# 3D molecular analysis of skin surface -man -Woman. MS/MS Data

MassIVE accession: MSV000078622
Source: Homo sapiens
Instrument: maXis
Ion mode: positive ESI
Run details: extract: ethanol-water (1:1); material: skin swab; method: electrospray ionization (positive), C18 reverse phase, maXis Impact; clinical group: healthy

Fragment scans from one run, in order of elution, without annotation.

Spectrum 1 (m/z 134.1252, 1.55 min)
114.0883 : 100%
132.0653 : 100%
117.0556 : 98%
116.0780 : 87%
132.1019 : 78%

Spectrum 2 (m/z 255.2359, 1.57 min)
239.1465 : 100%
219.1269 : 41%
219.2153 : 39%
136.9582 : 37%
123.0825 : 36%
212.9639 : 36%
133.0827 : 32%
226.9610 : 31%
147.1123 : 30%
103.0764 : 30%
237.1800 : 27%
212.2037 : 26%
103.0380 : 18%
117.0169 : 10%

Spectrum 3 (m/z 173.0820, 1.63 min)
173.0791 : 100%
128.9846 : 88%
114.0883 : 51%
116.9738 : 50%
85.9893 : 46%
130.0173 : 43%
158.0045 : 40%
156.0743 : 38%
115.0362 : 33%
157.0853 : 32%

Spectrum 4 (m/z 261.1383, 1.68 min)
227.1649 : 100%
213.0190 : 98%
198.9909 : 80%
244.9880 : 78%
196.9133 : 76%
166.9119 : 60%
171.1004 : 51%
259.0644 : 29%
166.9582 : 20%
224.0890 : 9%

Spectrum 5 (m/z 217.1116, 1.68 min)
144.0834 : 100%
157.0928 : 56%
183.0957 : 53%
106.8563 : 46%
201.1217 : 45%
174.9962 : 34%
171.0900 : 29%
82.9133 : 28%
132.0745 : 17%
102.0043 : 10%

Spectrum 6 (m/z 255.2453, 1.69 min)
239.1463 : 100%
197.0055 : 89%
238.2262 : 86%
107.0889 : 70%
207.1236 : 61%
236.2003 : 57%
253.0713 : 54%
171.1395 : 50%
219.2123 : 48%
131.0838 : 47%
240.1498 : 47%
100.9918 : 44%
121.1012 : 42%
195.1051 : 41%
219.0149 : 40%
230.1289 : 39%
197.1899 : 38%
136.1187 : 24%
193.0121 : 20%
93.0546 : 7%
221.8129 : 6%

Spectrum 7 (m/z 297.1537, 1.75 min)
257.2384 : 100%
187.1734 : 78%
100.8778 : 72%
289.7942 : 63%
169.0802 : 61%
195.0356 : 60%
211.0687 : 54%
276.1270 : 54%
153.0140 : 52%
161.0003 : 52%
258.2518 : 51%
283.1828 : 48%
124.0137 : 47%
195.0578 : 47%
120.0806 : 42%
252.1350 : 42%
281.1397 : 41%
281.1163 : 39%
151.0485 : 38%
133.0849 : 37%
279.1279 : 37%
182.0845 : 35%
248.9221 : 34%
280.1329 : 32%
295.2570 : 32%
197.0781 : 30%
185.8851 : 26%
194.0502 : 25%
257.7623 : 18%
250.1450 : 16%
295.3220 : 12%

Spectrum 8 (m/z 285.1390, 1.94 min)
268.1301 : 100%
243.0791 : 54%
283.1614 : 52%
143.0851 : 49%
167.1047 : 49%
252.1444 : 47%
276.1732 : 46%
235.1339 : 45%
226.1102 : 43%
195.1189 : 41%
170.9389 : 39%
224.0918 : 37%
276.1203 : 37%
267.1339 : 36%
153.1223 : 35%
265.2475 : 29%
269.1445 : 29%
165.0863 : 26%
225.1118 : 23%
235.1583 : 12%

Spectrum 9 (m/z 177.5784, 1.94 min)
148.0535 : 100%
166.0619 : 58%
140.1061 : 48%
109.0999 : 39%
124.0070 : 39%
158.9614 : 39%
97.9925 : 32%
173.9862 : 28%
158.1220 : 10%

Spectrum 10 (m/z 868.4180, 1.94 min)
593.2289 : 100%
594.2357 : 31%
592.2340 : 28%
319.0805 : 27%
319.1249 : 25%
591.2593 : 18%
321.1214 : 16%
594.3018 : 16%
259.0803 : 12%
595.2355 : 11%
179.9932 : 11%
298.1500 : 11%
319.0554 : 11%
334.0562 : 11%
361.0667 : 11%
247.0417 : 10%
263.7457 : 10%
318.0511 : 10%
573.2804 : 10%
183.0444 : 10%
215.0439 : 10%
225.0342 : 10%
234.0732 : 10%
272.0397 : 10%
278.0616 : 10%
320.1254 : 10%
587.2560 : 10%
596.2651 : 10%
191.0402 : 9%
252.0218 : 9%
403.0893 : 9%
459.1649 : 9%
183.0202 : 9%
190.9082 : 9%
307.1233 : 9%
447.1215 : 9%

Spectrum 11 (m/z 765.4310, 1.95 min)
275.1619 : 100%
130.0505 : 76%
257.1481 : 64%
147.0820 : 58%
88.0853 : 57%
131.0746 : 56%
258.1522 : 51%
217.1076 : 48%
276.1666 : 44%
327.0217 : 43%
91.0592 : 38%
456.0827 : 38%
494.2626 : 38%
251.0112 : 37%
452.0542 : 37%
260.1705 : 36%
124.0048 : 33%
240.2268 : 33%
194.1139 : 31%
712.1302 : 31%
573.2753 : 28%
256.1290 : 24%
250.8504 : 17%
275.3041 : 16%

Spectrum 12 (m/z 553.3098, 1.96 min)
279.1400 : 100%
275.1646 : 95%
262.1105 : 41%
257.1502 : 40%
526.9823 : 39%
297.1476 : 38%
276.1682 : 36%
217.0928 : 28%
148.0792 : 26%
111.0802 : 25%
130.0488 : 25%
206.9343 : 25%
101.0697 : 25%
216.0912 : 24%
164.0242 : 23%
118.0588 : 21%
280.1409 : 21%
365.1811 : 21%
116.0157 : 21%
144.0078 : 20%
276.1400 : 19%
129.0636 : 19%
99.0512 : 18%
135.0758 : 18%
162.0259 : 15%
277.1728 : 14%
361.0892 : 14%
207.1376 : 11%
258.1649 : 11%
281.1328 : 11%
293.9997 : 11%
280.9359 : 9%

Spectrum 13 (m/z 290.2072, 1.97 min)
160.1326 : 100%
123.0457 : 65%
273.2161 : 55%
139.0400 : 47%
145.0844 : 36%
165.0512 : 36%
147.0422 : 34%
124.0521 : 32%
108.9045 : 29%
122.9764 : 29%
239.0929 : 29%
115.0510 : 28%
271.1396 : 28%
157.0053 : 27%
162.0245 : 27%
274.2121 : 23%
140.1101 : 22%
145.0365 : 22%
158.1119 : 22%
250.0787 : 22%
266.0485 : 21%
288.2917 : 21%
273.0731 : 20%
176.8035 : 18%
267.0817 : 18%
139.0082 : 14%

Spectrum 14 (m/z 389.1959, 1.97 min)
285.1343 : 100%
276.1253 : 92%
257.1476 : 90%
111.0835 : 87%
149.0228 : 87%
387.1638 : 83%
303.0805 : 82%
182.0226 : 77%
285.0570 : 75%
196.0149 : 73%
221.0811 : 72%
243.0107 : 72%
187.0671 : 65%
209.0841 : 65%
210.0723 : 62%
310.2033 : 60%
113.1062 : 58%
378.1094 : 58%
251.1088 : 57%
256.0397 : 55%
262.0258 : 55%
281.1028 : 55%
318.0829 : 55%
340.8582 : 52%
213.0449 : 47%
288.0181 : 47%
345.1150 : 32%
255.9855 : 27%
336.7410 : 25%
96.8884 : 10%
297.7377 : 10%

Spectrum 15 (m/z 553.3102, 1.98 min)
275.1591 : 100%
257.1490 : 89%
262.1134 : 65%
279.1380 : 63%
258.1533 : 57%
130.0464 : 52%
283.1528 : 46%
280.1440 : 44%
116.0164 : 40%
347.8636 : 31%
276.1648 : 30%
147.0760 : 29%
505.0316 : 29%
400.2772 : 28%
528.5001 : 26%
162.0245 : 26%
297.1515 : 26%
277.1231 : 25%
278.1643 : 23%
102.0584 : 22%
130.0671 : 22%
242.1460 : 22%
259.7597 : 22%
108.0961 : 21%
225.8169 : 21%
85.0506 : 21%
112.0841 : 21%
500.5782 : 21%
281.1728 : 20%
160.9674 : 20%
277.1558 : 20%
341.9319 : 20%
530.9872 : 20%
106.0841 : 19%
458.1546 : 19%
242.0221 : 18%

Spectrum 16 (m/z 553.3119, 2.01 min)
257.1500 : 100%
275.1603 : 85%
279.1382 : 78%
262.1141 : 35%
176.0185 : 25%
162.0232 : 24%
130.0474 : 24%
147.0936 : 24%
281.1399 : 23%
261.9582 : 23%
276.1619 : 21%
144.0130 : 20%
258.1489 : 18%
434.1964 : 18%
280.1516 : 17%
115.9643 : 17%
159.0793 : 17%
86.0427 : 17%
201.0368 : 17%
277.1712 : 16%
128.0370 : 15%
551.1832 : 15%
205.1062 : 14%
297.1375 : 14%
283.1250 : 14%
470.2239 : 14%
281.8741 : 12%
285.3461 : 11%
279.2840 : 7%
258.2608 : 6%

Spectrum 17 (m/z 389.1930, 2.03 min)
322.0885 : 100%
285.1188 : 92%
313.0983 : 87%
305.0949 : 76%
346.1362 : 66%
329.0761 : 65%
294.1158 : 64%
256.9928 : 61%
317.1432 : 61%
149.0277 : 59%
373.0842 : 55%
276.1236 : 54%
387.1679 : 51%
175.0404 : 50%
234.0762 : 50%
257.1459 : 50%
221.0723 : 49%
371.1915 : 49%
369.1087 : 47%
299.0819 : 46%
271.1233 : 42%
371.3372 : 42%
213.0421 : 41%
317.1184 : 41%
185.0774 : 39%
278.2839 : 31%
287.2790 : 27%
272.1171 : 26%
276.2625 : 22%
372.6691 : 20%
385.9198 : 20%
383.1062 : 18%
153.0878 : 15%

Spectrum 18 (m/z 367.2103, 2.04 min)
312.0815 : 100%
185.0341 : 93%
126.0363 : 88%
351.2533 : 87%
137.0606 : 78%
257.1449 : 71%
302.1043 : 71%
224.7506 : 68%
365.1355 : 65%
218.9647 : 62%
124.0114 : 55%
315.0981 : 55%
233.0755 : 54%
348.3018 : 54%
167.0662 : 49%
319.1487 : 49%
350.1353 : 48%
365.2002 : 45%
188.0210 : 43%
242.0438 : 43%
301.1435 : 43%
321.1177 : 42%
155.0639 : 33%
348.1942 : 30%
223.1068 : 26%

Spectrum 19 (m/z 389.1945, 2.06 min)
265.1374 : 100%
317.1646 : 79%
321.0894 : 76%
381.1225 : 73%
352.1006 : 71%
317.1303 : 68%
149.0229 : 65%
276.1383 : 65%
387.1576 : 64%
286.0224 : 62%
324.2280 : 59%
195.1190 : 56%
303.2124 : 56%
292.8886 : 55%
341.0826 : 53%
214.0048 : 50%
176.0186 : 47%
368.2262 : 44%
366.1822 : 41%
369.0974 : 41%
236.1604 : 39%
237.0972 : 33%
369.3345 : 24%
240.0233 : 21%
285.1312 : 21%
210.0494 : 9%
330.9092 : 9%

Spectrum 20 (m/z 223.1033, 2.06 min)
202.0724 : 100%
90.9055 : 97%
141.9605 : 85%
187.9366 : 85%
182.9798 : 75%
161.1241 : 73%
147.1533 : 71%
221.0707 : 71%
135.1152 : 70%
183.9772 : 68%
207.1092 : 63%
169.0501 : 58%
207.0634 : 51%
193.0673 : 25%
220.8713 : 25%
185.0260 : 14%
130.1206 : 8%

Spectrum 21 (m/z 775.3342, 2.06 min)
501.1603 : 100%
298.1398 : 71%
297.1409 : 61%
268.1041 : 42%
98.9740 : 40%
257.1429 : 40%
368.9445 : 40%
297.1682 : 38%
773.1558 : 38%
640.0847 : 34%
388.9518 : 33%
320.1415 : 33%
433.2062 : 33%
279.1346 : 30%
344.2470 : 29%
301.1748 : 29%
695.8257 : 29%
502.1633 : 28%
229.0644 : 27%
587.2540 : 26%
266.0422 : 25%
281.1397 : 25%
521.0242 : 22%
137.0607 : 17%
366.1327 : 16%
632.9152 : 16%
439.1079 : 13%
540.4393 : 13%
387.9124 : 11%
505.2109 : 10%
588.6292 : 10%
302.0966 : 10%
554.6417 : 8%

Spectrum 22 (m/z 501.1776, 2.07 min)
299.1418 : 100%
349.0973 : 69%
416.1386 : 59%
412.2182 : 58%
318.1010 : 54%
168.9958 : 51%
147.0616 : 47%
331.3510 : 47%
251.1248 : 46%
412.0364 : 44%
195.0551 : 43%
332.1049 : 43%
297.1407 : 42%
341.2370 : 42%
183.9772 : 41%
493.8249 : 37%
246.0013 : 36%
382.2578 : 35%
285.1648 : 33%
356.0700 : 32%
451.2339 : 32%
466.3399 : 32%
355.7396 : 31%
212.0007 : 30%
490.7076 : 30%
498.7681 : 30%
495.5112 : 27%
212.1079 : 26%
411.1199 : 22%
191.0375 : 19%
401.8677 : 15%

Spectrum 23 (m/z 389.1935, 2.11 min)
119.8517 : 100%
260.0646 : 94%
185.0828 : 92%
187.1080 : 85%
206.9946 : 83%
275.1589 : 81%
213.1031 : 75%
387.2560 : 71%
149.0228 : 69%
287.0801 : 69%
329.0925 : 69%
149.0447 : 67%
326.9497 : 62%
329.1990 : 60%
351.1489 : 60%
125.9849 : 56%
343.2065 : 56%
387.1640 : 56%
237.1155 : 50%
240.0387 : 42%
293.1440 : 42%
150.9262 : 38%
270.1445 : 38%
355.2180 : 35%

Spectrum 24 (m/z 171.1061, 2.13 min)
141.0570 : 100%
132.0081 : 62%
77.1058 : 59%
151.0118 : 59%
152.0824 : 58%
153.1075 : 57%
114.9060 : 55%
111.0080 : 54%
113.9480 : 54%
155.0540 : 52%
110.9703 : 46%
135.0666 : 46%
110.0352 : 45%
146.9747 : 43%
169.0526 : 40%
110.0707 : 39%
130.0085 : 37%
125.0619 : 35%

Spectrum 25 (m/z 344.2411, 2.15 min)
185.0835 : 100%
327.2016 : 56%
125.0602 : 50%
329.2160 : 30%
133.0835 : 29%
328.2066 : 27%
153.0561 : 24%
163.0725 : 19%
154.0616 : 18%
193.0477 : 18%
165.0147 : 17%
127.0369 : 16%
136.0769 : 16%
171.1017 : 16%
267.1664 : 15%
271.0284 : 15%
105.0332 : 14%
110.8634 : 14%
134.0901 : 14%
282.1252 : 14%
287.6975 : 14%
197.0501 : 14%
165.0530 : 13%
298.2153 : 13%
88.9935 : 13%
205.1605 : 13%
251.0869 : 13%
139.0411 : 13%
194.0557 : 13%
181.0307 : 12%
273.1160 : 12%
244.8290 : 12%
329.1376 : 11%
238.0326 : 11%
283.1754 : 11%
328.0626 : 11%

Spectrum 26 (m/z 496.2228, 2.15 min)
185.0780 : 100%
281.1099 : 59%
227.0892 : 44%
209.0789 : 42%
232.1074 : 40%
227.1003 : 36%
227.1078 : 36%
125.0611 : 35%
186.0844 : 33%
163.0623 : 32%
317.1216 : 32%
382.6546 : 32%
241.0727 : 31%
280.1828 : 31%
130.0422 : 31%
348.1348 : 30%
335.1541 : 29%
179.0334 : 28%
183.1063 : 28%
197.0529 : 28%
164.0447 : 27%
383.0868 : 27%
415.0512 : 26%
153.0558 : 26%
183.0659 : 24%
251.0837 : 24%
329.1304 : 24%
243.0543 : 24%
221.0694 : 22%
263.0933 : 22%
339.0678 : 22%
142.0515 : 21%
436.1727 : 21%
437.1417 : 21%
182.0657 : 20%
311.1049 : 20%

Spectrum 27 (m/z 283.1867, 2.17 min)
133.0849 : 100%
281.1047 : 93%
177.1160 : 88%
223.0934 : 88%
178.1398 : 69%
159.0769 : 61%
149.1395 : 60%
207.0461 : 58%
263.0912 : 57%
209.0813 : 56%
133.1041 : 53%
145.1612 : 51%
153.1075 : 51%
281.1763 : 50%
250.0882 : 49%
201.0256 : 48%
257.2449 : 48%
229.0523 : 47%
245.9295 : 47%
254.0915 : 46%
267.1550 : 46%
181.0708 : 45%
195.1273 : 45%
127.0369 : 44%
133.0688 : 44%
281.1496 : 43%
163.0420 : 41%
109.1061 : 40%
105.0699 : 39%
171.1394 : 38%
89.0649 : 37%
125.0574 : 35%
164.0166 : 35%
231.1443 : 34%
236.0258 : 22%
145.8165 : 18%

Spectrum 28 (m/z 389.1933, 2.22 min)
387.1591 : 100%
387.0974 : 85%
340.1496 : 81%
177.0392 : 68%
149.0240 : 64%
325.9968 : 64%
379.0504 : 64%
332.0539 : 63%
121.0267 : 62%
322.8926 : 62%
366.0678 : 59%
167.0352 : 58%
293.0554 : 58%
75.8857 : 54%
231.0686 : 54%
279.9829 : 54%
387.2070 : 53%
260.9800 : 51%
362.4292 : 50%
148.8965 : 47%
257.0406 : 46%
185.0855 : 45%
314.8367 : 35%
355.1279 : 35%
384.0377 : 22%
387.3324 : 19%
335.2419 : 6%

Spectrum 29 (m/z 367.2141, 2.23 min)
365.1776 : 100%
324.1991 : 61%
365.1533 : 41%
98.8532 : 34%
244.1320 : 33%
241.1746 : 30%
167.0687 : 29%
137.0611 : 28%
289.0932 : 27%
329.0509 : 27%
245.1000 : 26%
294.0851 : 23%
317.0511 : 23%
261.1309 : 21%
350.2991 : 20%
319.1665 : 20%
99.0433 : 19%
199.0918 : 18%
307.0535 : 18%
216.8877 : 18%
347.1663 : 16%
325.2140 : 15%
296.9554 : 13%
277.7364 : 12%
365.3980 : 8%
295.0790 : 6%
345.1114 : 6%
244.1880 : 4%

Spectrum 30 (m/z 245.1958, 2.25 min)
197.1295 : 100%
225.1477 : 40%
129.0682 : 38%
168.1121 : 38%
176.0872 : 38%
203.1077 : 37%
198.1299 : 35%
136.0815 : 33%
183.0633 : 33%
243.1387 : 33%
212.1340 : 32%
197.1591 : 32%
199.1761 : 32%
151.0094 : 29%
158.0170 : 29%
221.1523 : 28%
132.0995 : 26%
231.1473 : 20%
227.1708 : 14%
191.1008 : 14%
216.7998 : 11%
200.0674 : 9%
